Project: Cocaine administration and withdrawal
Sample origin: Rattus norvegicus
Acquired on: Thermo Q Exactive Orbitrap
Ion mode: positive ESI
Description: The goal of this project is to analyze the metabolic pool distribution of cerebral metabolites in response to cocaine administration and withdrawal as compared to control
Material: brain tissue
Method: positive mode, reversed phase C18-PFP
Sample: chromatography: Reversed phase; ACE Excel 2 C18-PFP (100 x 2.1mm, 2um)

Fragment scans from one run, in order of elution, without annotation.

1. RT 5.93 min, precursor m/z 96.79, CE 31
69.04=1.000, 79.17=0.713, 55.21=0.348

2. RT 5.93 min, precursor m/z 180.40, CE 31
134.12=1.000, 133.10=0.620, 163.09=0.227, 135.08=0.194, 162.09=0.063, 149.04=0.047, 132.25=0.047, 116.08=0.042

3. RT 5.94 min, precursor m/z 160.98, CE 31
129.00=1.000, 143.03=0.047

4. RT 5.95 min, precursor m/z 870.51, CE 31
853.59=1.000, 573.49=0.484, 599.45=0.441, 835.57=0.085, 575.50=0.074, 571.46=0.067

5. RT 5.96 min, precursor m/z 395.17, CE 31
153.04=1.000, 264.82=0.223

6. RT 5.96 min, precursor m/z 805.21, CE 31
787.58=1.000, 803.58=0.943, 785.76=0.936, 774.22=0.729, 743.64=0.707, 772.60=0.602, 773.60=0.555, 745.48=0.553, 520.90=0.531, 763.25=0.481, 643.96=0.408, 771.35=0.365, 543.59=0.341, 698.77=0.336

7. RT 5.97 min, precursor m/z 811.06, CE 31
417.35=1.000

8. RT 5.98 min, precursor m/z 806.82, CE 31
787.52=1.000, 788.92=0.872, 798.06=0.570, 790.89=0.538, 608.28=0.463, 495.12=0.360, 654.65=0.330, 522.62=0.316, 749.46=0.308, 789.60=0.302, 661.81=0.281, 734.29=0.273, 467.50=0.273, 760.77=0.263

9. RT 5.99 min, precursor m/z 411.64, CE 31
367.33=1.000, 368.12=0.824, 411.37=0.754, 382.21=0.691, 347.29=0.609, 393.56=0.589, 392.77=0.567, 252.85=0.547, 398.89=0.542, 383.12=0.491, 324.41=0.485, 360.55=0.450, 214.39=0.429, 355.17=0.366

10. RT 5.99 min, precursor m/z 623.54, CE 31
426.26=1.000, 370.09=0.147, 314.17=0.046, 587.21=0.040

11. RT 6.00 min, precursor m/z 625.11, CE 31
426.47=1.000, 427.38=0.954, 428.22=0.281, 370.41=0.164, 371.34=0.158, 372.25=0.077, 314.26=0.051, 315.11=0.047

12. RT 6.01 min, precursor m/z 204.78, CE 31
161.01=1.000, 178.88=0.278, 187.07=0.090, 163.02=0.082, 186.20=0.063, 176.98=0.050, 162.01=0.044, 159.94=0.044, 159.28=0.044, 205.08=0.043, 175.13=0.040

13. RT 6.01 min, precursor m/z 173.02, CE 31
141.02=1.000

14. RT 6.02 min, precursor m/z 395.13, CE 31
153.09=1.000, 264.80=0.207

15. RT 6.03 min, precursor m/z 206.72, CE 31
174.98=1.000, 174.04=0.917, 162.99=0.904, 177.05=0.773, 179.10=0.662, 189.08=0.436, 162.00=0.422, 161.06=0.358, 195.10=0.259, 188.17=0.202, 151.15=0.176, 165.08=0.158, 191.91=0.149, 207.05=0.129

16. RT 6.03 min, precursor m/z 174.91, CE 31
143.06=1.000

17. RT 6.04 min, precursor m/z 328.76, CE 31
296.68=1.000, 314.49=0.084

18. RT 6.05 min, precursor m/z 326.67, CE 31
294.72=1.000, 312.71=0.081

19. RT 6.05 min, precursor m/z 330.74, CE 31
298.78=1.000, 297.77=0.300, 316.53=0.091

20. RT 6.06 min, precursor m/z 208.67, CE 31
179.00=1.000, 177.02=0.876, 191.02=0.416, 176.01=0.351, 190.14=0.321, 139.07=0.296, 167.16=0.250, 165.02=0.243, 194.98=0.192, 163.02=0.141, 181.19=0.123, 164.10=0.117, 99.15=0.093, 194.13=0.086

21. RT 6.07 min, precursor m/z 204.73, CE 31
161.03=1.000, 187.05=0.521, 178.99=0.283, 170.08=0.162, 186.06=0.160, 172.07=0.122, 160.11=0.110, 173.05=0.060, 157.99=0.053, 159.04=0.045

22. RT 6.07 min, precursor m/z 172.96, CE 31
140.97=1.000

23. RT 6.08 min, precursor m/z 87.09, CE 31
55.09=1.000, 69.06=0.717, 57.11=0.112

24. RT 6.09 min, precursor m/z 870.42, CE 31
853.59=1.000, 599.47=0.445, 573.47=0.444, 835.62=0.104, 575.49=0.092, 571.52=0.074

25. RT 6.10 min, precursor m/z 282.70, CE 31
265.18=1.000, 251.00=0.846, 249.93=0.657, 237.00=0.360, 239.12=0.276, 264.33=0.254, 153.15=0.247, 223.01=0.191, 266.87=0.180, 238.09=0.147, 236.09=0.145, 176.91=0.134, 255.06=0.126, 267.93=0.119

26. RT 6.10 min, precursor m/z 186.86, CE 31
169.03=1.000, 155.02=0.903, 168.26=0.290, 123.10=0.190, 143.02=0.178, 170.10=0.157, 154.08=0.156, 141.02=0.127, 159.14=0.127, 111.14=0.104, 151.12=0.096, 126.22=0.079, 142.02=0.075, 129.13=0.073

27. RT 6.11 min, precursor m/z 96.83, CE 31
55.22=1.000, 79.08=0.758, 69.13=0.673, 67.95=0.249

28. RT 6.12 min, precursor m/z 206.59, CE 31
173.94=1.000, 191.13=0.104, 188.17=0.077, 189.07=0.075, 191.94=0.074, 163.07=0.058, 178.99=0.049, 175.07=0.044, 177.00=0.041

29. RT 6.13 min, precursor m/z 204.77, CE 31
160.99=1.000, 187.07=0.867, 186.09=0.319, 179.00=0.264, 170.09=0.256, 171.94=0.200, 160.11=0.087, 169.07=0.075, 188.11=0.067, 172.96=0.066, 176.99=0.063, 162.06=0.047, 158.10=0.044

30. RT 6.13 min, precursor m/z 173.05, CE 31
140.96=1.000

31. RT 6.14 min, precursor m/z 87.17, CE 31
55.07=1.000, 69.09=0.514, 57.15=0.106

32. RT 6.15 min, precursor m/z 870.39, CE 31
853.61=1.000, 573.46=0.469, 599.46=0.450, 835.59=0.093, 575.51=0.091, 571.50=0.072

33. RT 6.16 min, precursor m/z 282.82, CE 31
265.11=1.000, 251.07=0.803, 249.92=0.712, 237.04=0.303, 153.09=0.278, 264.26=0.258, 247.08=0.221, 239.07=0.192, 265.98=0.188, 223.09=0.183, 236.05=0.177, 266.92=0.154, 267.85=0.128, 254.13=0.103

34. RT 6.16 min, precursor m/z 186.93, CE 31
155.03=1.000, 169.03=0.722, 142.99=0.266, 170.08=0.220, 168.08=0.195, 154.25=0.180, 111.17=0.170, 159.04=0.130, 141.05=0.121, 122.98=0.114, 129.14=0.096, 142.02=0.093, 127.14=0.079, 144.01=0.073

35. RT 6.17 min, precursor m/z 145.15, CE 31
85.08=1.000, 127.05=0.420, 100.89=0.076, 86.08=0.058, 103.17=0.049

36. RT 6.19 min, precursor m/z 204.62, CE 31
160.99=1.000, 187.04=0.430, 179.06=0.269, 186.09=0.237, 171.91=0.167, 160.09=0.101, 170.03=0.083, 177.10=0.075, 173.07=0.070, 158.07=0.059, 169.28=0.059

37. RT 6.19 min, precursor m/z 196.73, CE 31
166.95=1.000, 163.96=0.657, 179.04=0.402, 177.98=0.250, 164.98=0.214, 153.04=0.149, 169.05=0.091, 137.10=0.079, 154.06=0.077, 151.08=0.076, 183.01=0.070, 168.11=0.069, 182.05=0.066, 196.97=0.063

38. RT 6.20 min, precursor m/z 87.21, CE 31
55.08=1.000, 69.18=0.556, 57.23=0.075

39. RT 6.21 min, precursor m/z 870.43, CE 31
853.61=1.000, 573.47=0.443, 599.47=0.428, 835.57=0.107, 575.45=0.093, 571.46=0.081, 597.62=0.041

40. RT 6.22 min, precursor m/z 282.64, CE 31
249.96=1.000, 153.09=0.963, 265.11=0.946, 251.04=0.841, 237.02=0.530, 264.07=0.330, 238.98=0.234, 252.94=0.196, 247.12=0.193, 223.06=0.180, 252.01=0.176, 219.95=0.175, 218.92=0.173, 267.09=0.168

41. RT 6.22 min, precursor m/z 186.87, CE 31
155.06=1.000, 169.09=0.960, 143.01=0.489, 168.34=0.442, 154.13=0.233, 170.09=0.168, 141.02=0.156, 127.12=0.136, 111.16=0.132, 140.28=0.125, 123.25=0.119, 141.95=0.113, 159.12=0.111, 144.20=0.090

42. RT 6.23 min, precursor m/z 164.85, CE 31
133.08=1.000

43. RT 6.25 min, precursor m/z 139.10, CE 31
121.05=1.000, 107.11=0.617, 139.01=0.126, 124.99=0.124

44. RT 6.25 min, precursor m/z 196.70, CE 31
167.07=1.000, 163.95=0.924, 179.16=0.691, 178.08=0.477, 164.99=0.420, 153.02=0.206, 154.09=0.160, 183.07=0.119, 152.19=0.117, 151.14=0.114, 168.18=0.113, 137.15=0.104, 169.08=0.094, 139.18=0.089

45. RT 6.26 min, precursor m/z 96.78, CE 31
55.17=1.000, 69.15=0.907, 79.26=0.842, 97.15=0.408, 82.02=0.228, 68.01=0.219, 67.13=0.176

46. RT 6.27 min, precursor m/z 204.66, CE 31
160.96=1.000, 186.17=0.547, 187.08=0.522, 179.05=0.249, 171.99=0.242, 173.01=0.197, 160.15=0.159, 170.08=0.125, 177.08=0.096, 174.99=0.082, 174.03=0.075, 158.11=0.062, 188.08=0.059, 169.11=0.057

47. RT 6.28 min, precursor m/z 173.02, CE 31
141.04=1.000, 140.14=0.064

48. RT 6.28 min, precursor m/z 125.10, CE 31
107.04=1.000, 93.06=0.114, 125.06=0.098

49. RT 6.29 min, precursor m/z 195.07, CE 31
166.00=1.000, 161.91=0.925, 150.99=0.879, 165.01=0.842, 150.07=0.768, 177.08=0.767, 162.97=0.602, 152.12=0.577, 167.01=0.555, 178.12=0.544, 134.18=0.532, 176.09=0.400, 135.06=0.376, 154.18=0.371

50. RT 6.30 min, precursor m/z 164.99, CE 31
132.98=1.000, 132.00=0.307, 133.93=0.168, 118.01=0.062

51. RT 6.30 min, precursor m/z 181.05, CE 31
148.96=1.000, 134.12=0.623, 133.14=0.355, 135.13=0.156, 163.06=0.051

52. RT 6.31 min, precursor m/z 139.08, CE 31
121.07=1.000, 106.99=0.607, 139.04=0.116, 125.04=0.112

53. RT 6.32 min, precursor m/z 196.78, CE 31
163.96=1.000

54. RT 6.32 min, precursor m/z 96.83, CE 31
79.15=1.000, 69.08=0.617, 67.25=0.118, 80.01=0.092

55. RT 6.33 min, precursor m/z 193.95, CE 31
149.03=1.000, 161.93=0.870, 174.98=0.710, 146.94=0.540, 164.99=0.434, 160.99=0.291, 151.12=0.126, 148.13=0.124, 166.00=0.122, 176.08=0.111, 150.08=0.104, 135.13=0.101, 164.11=0.086, 152.31=0.080

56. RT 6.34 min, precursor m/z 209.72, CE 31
177.95=1.000, 177.07=0.291, 167.05=0.249, 139.10=0.226, 191.04=0.173, 192.03=0.166, 162.91=0.128, 182.06=0.120, 180.03=0.112, 179.13=0.090, 163.98=0.080, 181.03=0.064, 195.05=0.055, 166.01=0.051

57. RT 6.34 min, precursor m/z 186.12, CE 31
153.87=1.000, 167.02=0.270, 110.10=0.267, 168.97=0.187, 168.08=0.116, 169.99=0.080, 157.11=0.070, 143.07=0.065, 139.19=0.052, 171.87=0.050, 140.22=0.048, 126.08=0.048, 155.08=0.041

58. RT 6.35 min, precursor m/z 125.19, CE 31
107.05=1.000, 93.04=0.113, 124.99=0.093

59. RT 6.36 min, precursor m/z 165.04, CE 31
132.97=1.000, 132.02=0.477, 133.97=0.287, 118.06=0.110

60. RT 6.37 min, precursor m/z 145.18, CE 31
127.01=1.000, 85.10=0.271, 99.06=0.251, 100.99=0.041

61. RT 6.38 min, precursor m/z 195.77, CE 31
164.10=1.000

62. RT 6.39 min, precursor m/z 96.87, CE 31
69.10=1.000, 79.19=0.675, 55.26=0.387, 57.04=0.093, 67.33=0.083

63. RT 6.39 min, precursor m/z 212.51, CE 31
195.14=1.000, 180.94=0.760, 179.92=0.693, 194.14=0.370, 166.06=0.210, 177.12=0.138, 184.08=0.137, 150.14=0.112, 167.00=0.104, 169.01=0.100, 198.86=0.081, 167.89=0.072, 185.01=0.066, 170.10=0.065

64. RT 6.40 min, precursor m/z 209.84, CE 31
177.86=1.000, 163.99=0.062, 139.10=0.047, 167.06=0.047, 163.04=0.047

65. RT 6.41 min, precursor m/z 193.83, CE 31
161.85=1.000, 149.01=0.345, 175.11=0.329, 146.96=0.198, 165.00=0.170, 176.09=0.077, 166.06=0.062, 180.00=0.040

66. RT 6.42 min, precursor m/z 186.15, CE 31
167.07=1.000, 110.15=0.883, 154.02=0.682, 169.06=0.660, 169.99=0.345, 168.08=0.304, 143.11=0.216, 157.14=0.203, 139.09=0.185, 140.20=0.140, 155.07=0.133, 141.04=0.129, 126.07=0.129, 111.09=0.113

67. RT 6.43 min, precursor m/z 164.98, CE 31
132.99=1.000, 131.97=0.527, 133.94=0.308, 118.05=0.114

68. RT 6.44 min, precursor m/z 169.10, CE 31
151.07=1.000, 137.02=0.666, 141.10=0.442, 150.08=0.178, 123.11=0.159, 152.09=0.071, 107.10=0.071, 140.18=0.053, 136.17=0.048, 109.12=0.046

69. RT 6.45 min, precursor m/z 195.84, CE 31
164.02=1.000

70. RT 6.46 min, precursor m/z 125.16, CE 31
107.03=1.000, 93.14=0.114, 125.16=0.093

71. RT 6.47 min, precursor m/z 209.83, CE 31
177.86=1.000, 163.06=0.064, 164.09=0.058

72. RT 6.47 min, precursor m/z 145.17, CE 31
127.00=1.000, 99.09=0.281, 85.13=0.197, 101.03=0.047

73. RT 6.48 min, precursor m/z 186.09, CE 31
167.10=1.000, 110.09=0.739, 169.08=0.573, 170.12=0.403, 168.22=0.334, 157.12=0.200, 143.04=0.148, 153.92=0.139, 139.10=0.136, 141.10=0.109, 149.18=0.095, 123.17=0.089, 140.07=0.087, 153.02=0.081

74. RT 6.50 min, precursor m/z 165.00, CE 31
132.98=1.000, 132.00=0.535, 133.98=0.306, 117.99=0.119

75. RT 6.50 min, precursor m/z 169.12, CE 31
151.08=1.000, 141.11=0.445, 136.94=0.412, 123.11=0.152, 150.10=0.144, 107.16=0.070, 152.06=0.064, 109.18=0.045

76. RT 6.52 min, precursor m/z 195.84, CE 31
163.99=1.000

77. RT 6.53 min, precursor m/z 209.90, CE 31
177.88=1.000, 164.07=0.066

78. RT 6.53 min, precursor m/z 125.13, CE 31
107.03=1.000, 124.96=0.122, 93.11=0.113

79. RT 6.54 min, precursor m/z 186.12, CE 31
167.07=1.000, 110.06=0.806, 169.07=0.733, 170.08=0.539, 168.25=0.438, 139.10=0.234, 157.16=0.202, 143.12=0.178, 153.95=0.160, 123.18=0.153, 149.13=0.125, 141.10=0.125, 153.18=0.111, 140.09=0.110

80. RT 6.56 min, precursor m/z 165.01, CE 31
132.99=1.000, 131.99=0.533, 133.97=0.320, 118.01=0.123

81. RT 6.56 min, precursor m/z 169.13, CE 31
151.08=1.000, 141.09=0.470, 136.95=0.327, 150.26=0.174, 123.09=0.167, 107.22=0.073, 152.09=0.058, 109.24=0.042

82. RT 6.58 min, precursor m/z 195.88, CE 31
164.07=1.000

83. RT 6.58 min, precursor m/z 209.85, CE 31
177.90=1.000, 164.00=0.059, 163.09=0.050

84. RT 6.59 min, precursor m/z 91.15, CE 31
73.20=1.000, 72.14=0.118, 78.98=0.115, 91.13=0.078, 75.19=0.040

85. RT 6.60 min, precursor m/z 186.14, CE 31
167.05=1.000, 169.04=0.953, 170.03=0.776, 110.08=0.644, 168.19=0.490, 157.05=0.178, 123.23=0.161, 143.11=0.158, 139.13=0.157, 154.06=0.124, 120.02=0.123, 151.15=0.108, 141.13=0.099, 140.08=0.098

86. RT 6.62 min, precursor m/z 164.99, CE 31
132.98=1.000, 132.00=0.693, 133.98=0.430, 118.01=0.167, 149.93=0.044

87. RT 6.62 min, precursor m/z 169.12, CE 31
151.08=1.000, 141.08=0.393, 136.99=0.238, 150.32=0.224, 123.20=0.182, 107.05=0.084, 152.16=0.073, 109.11=0.045

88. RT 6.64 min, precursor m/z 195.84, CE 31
163.95=1.000

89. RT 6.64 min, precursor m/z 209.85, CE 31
177.90=1.000, 163.99=0.064, 162.97=0.054

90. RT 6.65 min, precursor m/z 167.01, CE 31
134.98=1.000, 149.04=0.398, 120.05=0.381, 121.12=0.243, 134.07=0.129, 139.08=0.127, 138.06=0.076, 123.07=0.074, 148.07=0.065, 125.16=0.057, 153.00=0.049, 107.18=0.047

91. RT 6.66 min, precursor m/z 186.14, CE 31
169.98=1.000, 169.04=0.809, 167.04=0.699, 110.10=0.516, 168.19=0.333, 123.09=0.197, 143.06=0.191, 120.09=0.175, 157.10=0.169, 139.07=0.140, 104.10=0.089, 152.96=0.086, 140.11=0.085, 154.02=0.083
